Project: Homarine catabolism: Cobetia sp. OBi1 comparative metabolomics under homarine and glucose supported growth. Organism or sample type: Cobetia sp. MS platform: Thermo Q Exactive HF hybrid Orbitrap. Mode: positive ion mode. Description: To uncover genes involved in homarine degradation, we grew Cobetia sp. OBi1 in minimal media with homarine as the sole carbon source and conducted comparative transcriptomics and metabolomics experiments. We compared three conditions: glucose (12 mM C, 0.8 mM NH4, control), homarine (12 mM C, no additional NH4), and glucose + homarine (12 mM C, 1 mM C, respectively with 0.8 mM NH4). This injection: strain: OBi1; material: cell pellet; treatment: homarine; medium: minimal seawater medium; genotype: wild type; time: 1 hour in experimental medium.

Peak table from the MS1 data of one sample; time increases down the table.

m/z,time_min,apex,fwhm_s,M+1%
377.005,5.02,8.9e3,11,-
312.910,5.02,8.6e3,6,-
338.056,5.04,4.1e4,29,-
184.043,5.06,9.1e4,27,-
139.098,5.06,4.2e4,9,-
111.067,5.06,3.4e4,37,-
107.967,5.06,1.1e4,5,-
346.223,5.06,8.8e3,8,-
85.051,5.06,8.5e3,5,-
400.245,5.06,8.0e3,10,-
225.208,5.07,6.7e4,84,-
272.970,5.07,5.9e4,29,-
312.041,5.07,2.9e4,17,-
261.121,5.07,2.8e4,18,-
100.040,5.07,1.4e4,20,-
288.944,5.07,1.4e4,22,-
386.977,5.07,1.4e4,20,-
203.103,5.07,1.3e4,49,-
183.149,5.07,1.2e4,17,-
128.107,5.07,1.2e4,7,-
154.087,5.07,9.8e3,15,-
166.059,5.07,9.5e3,9,-
149.014,5.09,8.0e4,25,-
383.114,5.09,3.2e4,11,-
294.952,5.09,1.7e4,22,-
114.128,5.09,8.2e3,12,-
324.077,5.10,4.5e4,42,-
335.978,5.10,2.8e4,12,-
62.983,5.10,2.5e4,19,-
359.966,5.10,1.8e4,13,-
357.099,5.10,1.4e4,24,-
279.020,5.10,9.7e3,10,-
411.990,5.12,8.5e4,28,-
78.034,5.12,3.2e4,4,-
400.888,5.12,2.2e4,14,-
313.144,5.12,2.2e4,168,-
257.153,5.12,2.1e4,5,-
313.996,5.14,6.8e4,29,-
127.125,5.14,2.2e4,11,-
398.994,5.15,7.9e4,28,-
61.040,5.15,7.7e4,11,-
237.912,5.15,4.4e4,26,-
400.992,5.15,3.5e4,24,-
252.940,5.15,2.0e4,9,-
128.131,5.17,8.9e4,18,-
354.052,5.18,4.1e4,12,-
91.030,5.20,7.6e4,308,-
116.047,5.24,8.1e4,8,-
84.058,5.26,8.5e4,8,-
290.269,5.26,7.1e4,176,-
116.047,5.97,7.8e4,11,-
90.092,6.00,7.8e4,33,-
61.040,6.00,7.6e4,19,-
60.058,6.03,6.6e4,12,-
111.064,6.03,6.4e4,11,-
290.269,6.08,7.8e4,137,-
183.113,6.08,6.6e4,8,-
108.081,6.08,3.9e4,9,-
66.035,6.08,3.4e4,10,-
159.149,6.13,6.6e4,86,-
184.181,6.13,5.4e4,180,-
252.940,6.13,3.6e4,5,-
87.056,6.14,4.0e4,15,-
237.912,6.16,6.2e4,81,-
128.954,6.18,4.1e4,15,-
343.296,6.19,3.3e4,29,-
552.871,6.19,1.6e4,22,-
129.102,6.21,2.5e4,75,-
432.239,6.21,2.0e4,56,-
357.968,6.22,3.5e4,41,-
268.104,6.22,3.4e4,35,-
240.143,6.22,3.0e4,40,-
288.290,6.22,2.4e4,102,-
199.181,6.22,1.7e4,21,-
111.081,6.22,1.1e4,8,-
138.476,6.24,8.4e4,3,-
198.113,6.24,1.7e4,12,-
123.081,6.24,1.6e4,5,-
189.020,6.25,1.8e4,37,-
71.050,6.25,1.7e4,15,-
151.012,6.27,5.8e4,75,-
383.400,6.27,4.3e4,68,-
359.966,6.27,2.1e4,14,-
370.963,6.27,2.1e4,40,-
241.060,6.27,2.1e4,82,-
429.017,6.27,1.6e4,8,-
138.010,6.27,1.5e4,9,-
443.033,6.27,1.3e4,15,-
398.995,6.29,7.2e4,57,-
708.512,6.29,3.1e4,53,-
247.167,6.29,2.5e4,50,-
138.476,6.31,8.0e4,21,-
339.265,6.31,6.0e4,86,-
400.993,6.31,4.3e4,42,-
147.055,6.31,4.3e4,155,-
128.071,6.31,3.1e4,48,-
174.113,6.31,2.2e4,27,-
415.212,6.31,1.6e4,9,-
339.921,6.31,1.6e4,60,-
138.099,6.31,1.5e4,6,-
98.061,6.31,1.2e4,7,-
90.111,6.31,1.1e4,11,-
336.327,6.31,1.1e4,5,-
158.137,6.32,2.1e4,41,-
288.944,6.32,1.7e4,64,-
188.958,6.32,1.5e4,11,-
268.155,6.34,2.8e4,59,-
132.965,6.34,2.0e4,26,-
67.042,6.34,1.5e4,87,-
339.088,6.34,1.3e4,8,-
86.085,6.34,1.1e4,62,-
123.081,6.37,2.0e4,10,-
104.037,6.37,1.7e4,15,-
444.868,6.37,1.5e4,24,-
258.280,6.38,1.8e4,38,-
208.170,6.40,1.2e4,10,-
226.180,6.40,1.2e4,6,-
369.135,6.42,2.6e4,57,-
140.107,6.42,2.2e4,54,-
286.213,6.42,1.9e4,49,-
89.072,6.42,1.9e4,20,-
152.071,6.42,1.8e4,11,-
262.238,6.42,1.8e4,36,-
210.135,6.42,1.6e4,6,-
75.094,6.42,1.5e4,73,-
95.063,6.42,1.5e4,9,-
101.080,6.42,1.4e4,52,-
118.123,6.43,8.5e4,27,-
98.072,6.43,7.6e4,126,-
96.056,6.43,6.9e4,10,-
204.044,6.43,6.6e4,39,-
324.077,6.43,5.1e4,56,-
259.148,6.43,4.8e4,71,-
107.061,6.43,4.7e4,58,-
69.045,6.43,4.2e4,15,-
97.040,6.43,3.9e4,59,-
84.056,6.43,3.1e4,23,-
251.992,6.43,2.8e4,135,-
137.935,6.43,2.6e4,21,-
132.056,6.43,2.0e4,25,-
162.095,6.43,1.6e4,7,-
313.176,6.43,1.5e4,60,-
219.900,6.43,1.5e4,26,-
171.138,6.43,1.5e4,9,-
129.066,6.43,1.4e4,6,-
394.353,6.43,1.2e4,9,-
84.045,6.43,1.0e4,9,-
159.028,6.45,8.4e4,25,-
680.480,6.45,2.4e4,32,-
142.123,6.45,2.0e4,94,-
681.485,6.45,1.7e4,15,-
436.343,6.45,1.3e4,21,-
154.134,6.46,1.9e4,10,-
128.144,6.46,1.5e4,38,-
107.071,6.46,1.4e4,11,-
141.113,6.46,1.2e4,14,-
291.272,6.46,1.2e4,6,-
332.186,6.46,1.1e4,17,-
70.041,6.46,9.4e3,5,-
285.201,6.48,2.0e4,20,-
229.200,6.48,1.2e4,8,-
60.058,6.50,3.3e4,8,-
125.082,6.50,2.7e4,14,-
138.098,6.50,2.2e4,5,-
98.985,6.50,2.0e4,7,-
138.009,6.50,1.7e4,9,-
101.108,6.50,1.4e4,14,-
190.958,6.50,1.2e4,7,-
360.181,6.50,1.1e4,21,-
438.379,6.50,1.1e4,10,-
474.894,6.51,1.7e4,74,-
60.067,6.51,1.1e4,4,-
85.068,6.51,1.1e4,17,-
73.040,6.53,2.7e4,90,-
138.173,6.53,2.2e4,14,-
240.110,6.53,1.8e4,20,-
330.264,6.53,1.7e4,27,-
63.064,6.53,1.5e4,26,-
340.268,6.53,1.4e4,14,-
150.027,6.53,1.4e4,54,-
322.848,6.53,1.4e4,9,-
117.066,6.53,1.2e4,8,-
82.066,6.53,1.2e4,46,-
102.128,6.54,5.7e4,37,-
113.046,6.54,1.8e4,40,-
237.947,6.54,1.3e4,14,-
536.166,6.54,1.0e4,31,-
103.956,6.56,3.9e4,97,-
138.175,6.56,2.8e4,18,-
123.080,6.56,1.8e4,12,-
413.988,6.57,4.4e4,45,-
148.097,6.57,2.5e4,25,-
273.254,6.57,2.2e4,29,-
90.111,6.57,1.5e4,8,-
482.406,6.57,1.5e4,11,-
68.050,6.57,1.3e4,39,-
220.170,6.57,1.3e4,23,-
168.123,6.57,1.3e4,19,-
218.154,6.57,8.9e3,10,-
125.071,6.59,9.1e4,181,-
162.009,6.59,7.6e4,85,-
207.125,6.59,1.6e4,55,-
354.940,6.59,1.4e4,37,-
239.149,6.59,1.3e4,8,-
221.898,6.59,1.3e4,10,-
213.094,6.59,1.2e4,40,-
84.045,6.59,1.1e4,8,-
127.123,6.59,8.4e3,9,-
112.076,6.61,8.8e4,91,-
269.035,6.61,8.7e4,154,-
60.058,6.61,3.3e4,6,-
158.118,6.61,3.0e4,63,-
127.087,6.61,2.7e4,73,-
137.937,6.61,2.0e4,5,-
226.211,6.61,1.4e4,47,-
388.212,6.61,1.3e4,11,-
171.138,6.61,1.2e4,42,-
172.153,6.61,1.2e4,15,-
123.100,6.61,1.1e4,19,-
403.026,6.61,1.1e4,25,-
192.889,6.61,9.8e3,9,-
100.113,6.62,8.8e4,203,-
335.978,6.62,2.7e4,69,-
294.952,6.62,2.1e4,30,-
148.112,6.62,1.5e4,13,-
117.066,6.62,1.2e4,18,-
119.084,6.62,1.2e4,36,-
312.911,6.62,1.1e4,12,-
199.049,6.62,1.1e4,21,-
145.986,6.64,8.7e4,94,-
144.928,6.64,2.1e4,12,-
126.067,6.64,1.7e4,49,-
174.186,6.64,1.2e4,23,-
291.273,6.64,1.2e4,5,-
322.848,6.64,1.0e4,12,-
79.990,6.64,9.7e3,10,-
452.395,6.64,8.8e3,21,-
443.032,6.65,9.6e3,11,-
164.007,6.67,3.5e4,80,-
138.476,6.67,2.9e4,9,-
151.097,6.67,1.7e4,46,-
342.203,6.67,1.1e4,16,-
384.403,6.67,1.1e4,7,-
230.248,6.69,6.2e4,89,26
332.186,6.69,1.2e4,24,-
286.151,6.69,1.1e4,17,-
115.076,6.69,8.1e3,7,-
261.121,6.70,5.1e4,78,-
133.105,6.70,4.6e4,31,-
383.114,6.70,2.9e4,49,-
123.081,6.70,1.6e4,10,-
95.050,6.70,1.5e4,22,-
202.217,6.70,1.5e4,52,-
359.966,6.70,1.2e4,22,-
436.343,6.70,1.2e4,6,-
297.192,6.70,1.1e4,12,-
316.285,6.70,9.7e3,15,-
164.092,6.70,8.5e3,13,-
339.088,6.70,7.9e3,12,-
340.268,6.72,1.4e4,21,-
94.046,6.72,1.2e4,23,-
478.866,6.72,9.8e3,17,-
156.138,6.73,1.2e4,32,-
721.507,6.73,9.7e3,14,-
129.077,6.73,9.2e3,14,-
89.080,6.75,7.1e4,152,-
250.080,6.75,1.4e4,24,-
107.967,6.75,1.4e4,28,-
190.958,6.75,1.3e4,35,-
226.180,6.75,1.3e4,33,-
146.081,6.75,1.2e4,18,-
208.181,6.75,1.2e4,11,-
195.088,6.75,1.2e4,16,-
438.379,6.75,1.2e4,19,-
196.058,6.75,1.1e4,7,-
394.353,6.75,1.0e4,24,-
371.327,6.75,9.8e3,9,-
630.848,6.75,9.1e3,7,-
218.154,6.75,8.7e3,6,-
130.123,6.75,8.4e3,19,-
172.110,6.75,7.9e3,7,-
228.098,6.77,7.8e4,20,9
272.259,6.77,1.0e4,20,-
456.884,6.77,1.0e4,10,-
251.985,6.77,9.4e3,10,-
209.013,6.77,8.6e3,8,-
234.186,6.77,8.0e3,16,-
67.030,6.77,7.9e3,9,-
430.037,6.77,7.9e3,16,-
144.102,6.78,1.9e4,27,-
141.114,6.78,1.1e4,7,-
172.977,6.80,2.2e4,43,-
139.087,6.80,1.1e4,11,-
229.200,6.80,1.1e4,10,-
166.098,6.80,9.8e3,15,-
336.327,6.80,8.4e3,14,-
118.052,6.83,3.2e4,4,-
174.077,6.85,1.3e4,28,-
143.082,6.87,9.9e3,11,-
192.889,6.87,8.9e3,15,-
128.082,6.88,1.6e4,56,-
291.273,6.88,1.0e4,18,-
324.846,6.88,8.1e3,7,-
344.140,6.90,3.3e4,9,-
107.046,6.90,9.5e3,8,-
123.081,6.92,1.6e4,12,-
109.102,6.92,1.3e4,42,-
150.113,6.92,1.2e4,36,-
100.040,6.92,1.1e4,23,-
157.098,6.92,1.1e4,8,-
221.898,6.92,9.7e3,17,-
526.431,6.92,8.8e3,11,-
104.108,6.92,8.7e3,11,-
129.066,6.93,1.0e4,20,-
243.055,6.93,9.3e3,7,-
493.328,6.93,8.8e3,13,-
468.390,6.93,8.4e3,10,-
123.081,6.95,1.6e4,9,-
76.076,6.97,4.2e4,22,-
203.053,6.97,9.5e3,17,-
104.053,6.98,2.3e4,26,-
112.062,7.00,7.1e4,22,-
113.048,7.00,2.8e4,18,-
403.059,7.00,1.8e4,23,-
151.087,7.00,1.4e4,25,-
126.092,7.00,1.3e4,47,-
139.087,7.00,9.0e3,6,-
225.208,7.02,8.3e4,105,-
107.072,7.02,7.8e4,25,-
124.087,7.02,7.5e4,37,-
153.074,7.02,5.1e4,16,-
313.144,7.02,2.5e4,167,-
152.071,7.02,2.2e4,48,-
152.054,7.02,1.4e4,20,-
244.118,7.02,1.3e4,19,-
681.484,7.02,1.1e4,32,-
117.377,7.02,1.0e4,9,-
239.149,7.02,8.8e3,23,-
220.133,7.03,1.5e4,59,-
136.076,7.03,1.1e4,19,-
154.077,7.03,1.1e4,25,-
384.403,7.03,9.3e3,18,-
140.065,7.03,9.1e3,7,-
116.045,7.05,3.3e4,17,-
93.045,7.05,2.6e4,75,-
140.034,7.05,1.8e4,15,-
220.112,7.05,1.4e4,20,-
163.075,7.05,1.3e4,42,-
94.041,7.05,1.2e4,19,-
115.049,7.05,1.0e4,10,-
232.093,7.06,5.7e4,13,-
400.888,7.06,2.4e4,30,-
155.004,7.06,2.3e4,17,-
161.013,7.06,2.3e4,14,-
162.106,7.06,2.2e4,19,-
99.025,7.06,2.1e4,16,-
188.958,7.06,1.5e4,45,-
216.067,7.06,1.3e4,43,-
205.149,7.06,1.2e4,17,-
72.044,7.06,1.2e4,10,-
101.116,7.06,8.2e3,12,-
134.033,7.08,6.7e4,18,-
170.118,7.08,2.8e4,142,-
124.076,7.08,2.1e4,50,-
90.056,7.08,1.1e4,37,-
227.095,7.08,1.1e4,8,-
171.186,7.08,1.1e4,30,-
133.032,7.10,9.0e4,26,-
99.038,7.10,5.1e4,17,-
197.041,7.10,2.4e4,23,-
367.029,7.10,2.1e4,20,-
97.065,7.10,2.1e4,153,-
244.264,7.10,1.9e4,85,-
116.721,7.10,1.8e4,6,-
147.081,7.10,1.8e4,63,-
399.973,7.10,1.6e4,62,-
114.105,7.10,1.3e4,42,-
120.081,7.10,1.3e4,17,-
430.037,7.10,8.9e3,10,-
99.056,7.11,4.7e4,198,-
180.057,7.11,2.3e4,18,-
186.197,7.11,1.7e4,26,-
160.133,7.11,1.4e4,53,-
231.055,7.11,1.3e4,19,-
158.075,7.11,1.3e4,11,-
190.138,7.11,1.1e4,15,-
360.181,7.11,1.1e4,30,-
115.051,7.11,9.9e3,12,-
175.102,7.13,8.3e4,18,-
102.055,7.13,2.9e4,31,-
140.082,7.13,2.1e4,24,-
204.117,7.13,1.8e4,14,-
401.114,7.13,1.7e4,26,-
90.046,7.13,1.6e4,26,-
328.137,7.13,1.4e4,14,-
158.081,7.13,1.1e4,24,-
250.051,7.15,4.3e4,70,-
123.081,7.15,2.0e4,11,-
71.050,7.15,1.6e4,42,-
354.940,7.15,1.4e4,6,-
